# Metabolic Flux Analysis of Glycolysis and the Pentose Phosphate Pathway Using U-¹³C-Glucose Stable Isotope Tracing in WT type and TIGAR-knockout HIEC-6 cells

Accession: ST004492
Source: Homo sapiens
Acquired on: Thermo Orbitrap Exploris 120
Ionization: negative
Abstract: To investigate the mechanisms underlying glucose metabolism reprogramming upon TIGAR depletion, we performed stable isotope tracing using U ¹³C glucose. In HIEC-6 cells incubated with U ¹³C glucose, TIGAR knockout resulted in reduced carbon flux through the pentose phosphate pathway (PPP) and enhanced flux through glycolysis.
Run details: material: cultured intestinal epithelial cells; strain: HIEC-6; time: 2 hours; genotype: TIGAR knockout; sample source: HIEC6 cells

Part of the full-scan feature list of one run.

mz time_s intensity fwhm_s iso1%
854.9996 241 1.3e6 4 -
127.0013 241 1.2e6 7 -
645.9888 241 8.6e5 7 -
472.0372 242 1.0e6 8 -
972.6239 242 6.2e5 2 -
141.0091 242 5.4e5 4 -
774.9941 242 7.0e5 2 -
783.0260 242 5.2e5 2 -
158.2598 242 4.8e5 4 -
554.0403 242 1.6e6 9 -
619.0194 242 1.4e6 3 -
937.0030 242 7.1e5 4 -
1045.0548 242 5.4e5 3 -
282.9757 242 1.5e6 4 -
528.9846 242 1.5e6 4 -
141.0119 242 1.5e6 1 -
701.0224 242 1.2e6 11 -
305.0078 242 1.0e6 11 -
882.0523 242 8.7e5 7 -
76.2560 242 6.4e5 3 -
137.7589 242 6.4e5 8 -
904.0090 242 5.1e5 2 -
209.0043 242 4.4e5 2 -
390.0337 243 1.1e6 4 -
96.7570 243 7.1e5 4 -
862.0338 243 1.4e6 3 -
106.7838 243 1.3e6 4 -
537.0166 243 1.2e6 10 -
455.0136 243 7.9e5 9 -
143.0235 243 7.3e5 3 -
527.9909 243 5.9e5 3 -
117.2580 243 5.5e5 13 -
97.7837 244 5.3e5 6 -
88.0404 244 1.8e6 2 -
291.0074 244 1.3e6 8 -
334.0498 244 1.0e6 3 -
288.0136 244 9.6e5 2 -
580.0589 244 1.2e6 3 -
1014.5306 244 9.9e5 3 -
662.0615 244 9.6e5 3 -
88.6722 244 9.0e5 10 -
76.2560 244 7.3e5 4 -
469.0070 245 1.6e6 10 -
744.0649 245 1.1e6 2 -
904.0088 245 9.3e5 7 -
170.0434 245 1.4e6 3 -
306.0206 245 7.0e5 2 -
932.0267 245 1.4e6 4 -
416.0528 245 1.0e6 3 -
178.7609 245 4.2e5 5 -
567.0065 246 7.0e5 2 -
606.7725 246 8.0e5 6 -
482.9865 246 7.0e5 4 -
1043.5520 246 1.1e6 5 -
106.7838 246 1.1e6 6 -
124.0016 246 6.6e5 7 -
427.0189 246 4.7e5 2 -
305.0382 247 8.7e5 8 -
223.0257 247 8.1e5 2 -
932.5278 247 5.9e5 9 -
611.0726 247 1.4e6 3 -
308.0308 247 9.0e5 2 -
1045.0551 247 6.2e5 3 -
79.5607 248 1.4e6 6 -
234.9896 248 6.5e5 3 -
305.0137 248 1.7e6 4 -
70.4491 248 1.5e6 7 -
973.0274 248 1.5e6 4 -
938.0814 248 1.4e6 4 -
387.0130 248 1.4e6 9 -
469.0120 248 8.8e5 2 -
480.0007 248 8.1e5 6 -
209.0044 248 6.0e5 3 -
201.0574 248 1.8e6 3 -
269.6761 248 3.6e5 2 -
387.0422 249 1.6e6 5 -
76.2561 249 5.6e5 3 -
920.5468 249 7.3e5 4 -
373.0105 249 8.5e5 7 -
891.0252 250 1.0e6 5 -
550.9968 250 4.6e5 2 -
178.7610 250 3.8e5 6 -
973.5292 250 8.0e5 4 -
1014.5304 250 8.7e5 3 -
137.7590 251 4.0e5 5 -
82.0035 251 3.3e5 3 -
574.9935 251 1.7e6 14 -
223.0163 251 1.6e6 2 -
263.0125 251 5.8e5 8 -
610.9877 251 3.9e5 5 -
305.0139 252 1.2e6 5 -
716.0628 252 5.0e5 2 -
387.0426 252 1.3e6 4 -
116.9286 252 1.0e6 3 -
217.0031 252 3.4e5 2 -
482.9872 252 9.3e5 10 -
223.0128 252 8.3e5 4 -
99.0063 252 4.0e5 7 -
575.9968 252 3.5e5 7 -
328.9843 252 4.5e5 3 -
905.0109 252 4.3e5 4 -
492.9903 253 1.2e6 11 -
345.0154 253 9.4e5 7 -
283.0285 253 4.4e5 7 -
606.7610 253 3.7e5 5 -
591.0248 253 6.3e5 2 -
985.5098 253 6.0e5 7 -
1026.0099 254 6.5e5 6 -
854.9995 254 3.6e5 2 -
996.9892 254 3.3e5 6 -
365.0314 254 3.2e5 4 -
727.9921 254 7.1e5 9 -
485.0032 254 5.3e5 5 -
944.5084 254 4.0e5 7 72
650.0124 254 3.0e5 3 -
518.0277 254 6.2e5 2 -
682.0336 254 5.4e5 3 -
141.0251 254 3.9e5 5 -
972.6369 254 2.2e5 3 -
190.0155 254 8.3e5 2 -
436.0246 254 5.3e5 2 -
780.0011 254 4.9e5 2 -
809.9962 254 4.7e5 4 -
1026.5110 254 4.5e5 5 -
764.0371 254 3.9e5 2 -
528.9846 254 3.8e5 2 -
903.5068 254 3.8e5 4 -
108.0125 255 7.9e5 3 -
944.0065 255 7.6e5 7 37
600.0311 255 7.3e5 2 -
354.0217 255 4.7e5 2 -
529.0697 255 3.4e5 4 -
209.0043 255 2.5e5 4 -
365.0635 255 1.8e5 2 -
141.0133 255 1.8e6 2 -
740.0029 255 8.6e5 15 -
813.0153 255 5.4e5 4 -
402.9999 255 4.2e5 2 -
447.0348 255 3.1e5 7 -
821.5038 255 2.6e5 4 -
915.9601 255 2.5e5 7 -
82.0035 255 2.3e5 3 -
91.2231 255 1.6e5 5 -
509.0217 255 1.2e6 12 -
410.9872 255 1.1e6 12 -
726.9940 255 4.5e5 5 -
862.5054 255 3.5e5 5 -
938.0815 255 2.9e5 6 -
649.0092 255 1.0e6 10 -
427.0187 255 9.4e5 7 -
567.0063 255 9.1e5 11 -
398.9820 255 8.7e5 12 -
85.0043 255 3.8e5 2 -
997.4907 255 2.5e5 4 -
783.0261 255 2.1e5 4 -
224.0270 255 1.9e5 5 -
563.9858 256 1.2e6 10 -
731.0123 256 9.5e5 9 -
562.9879 256 8.0e5 8 -
873.9847 256 6.2e5 2 -
891.9991 256 2.8e5 2 -
645.9889 256 7.2e5 9 -
120.0316 256 3.8e5 2 -
79.4492 256 1.8e6 4 -
317.9767 256 1.5e6 17 13
862.0037 256 5.6e5 6 -
316.9788 256 5.6e5 15 -
914.9863 256 4.4e5 7 -
832.9832 256 4.3e5 3 72
70.4491 256 3.7e5 4 -
977.0211 256 1.9e5 6 -
955.9877 257 6.6e5 2 -
792.4835 257 2.7e5 2 -
305.0083 257 2.6e5 4 -
493.9937 257 1.7e5 3 -
70.3376 257 1.8e6 2 -
235.9792 257 2.1e5 12 -
691.9973 257 1.7e5 2 -
1037.9902 257 3.0e5 5 89
885.9651 257 2.7e5 8 60
564.9854 257 2.7e5 5 -
218.9583 257 2.6e5 13 -
1008.9692 258 4.9e5 5 -
874.4859 258 2.6e5 4 -
778.9922 258 2.5e5 10 -
956.4887 258 2.4e5 3 -
732.0157 258 1.9e5 5 -
179.0561 258 2.8e5 4 -
920.0460 258 2.5e5 2 -
483.1330 258 3.4e5 3 -
130.0874 258 2.4e5 12 -
979.9490 258 1.8e5 6 -
926.9669 258 5.0e5 8 40
236.9769 258 4.6e5 2 -
967.9680 258 3.0e5 5 -
70.3376 259 1.3e6 2 -
505.1150 259 4.7e5 2 -
915.4869 259 3.4e5 3 -
400.9768 259 2.7e5 8 -
411.0513 259 2.0e5 1 -
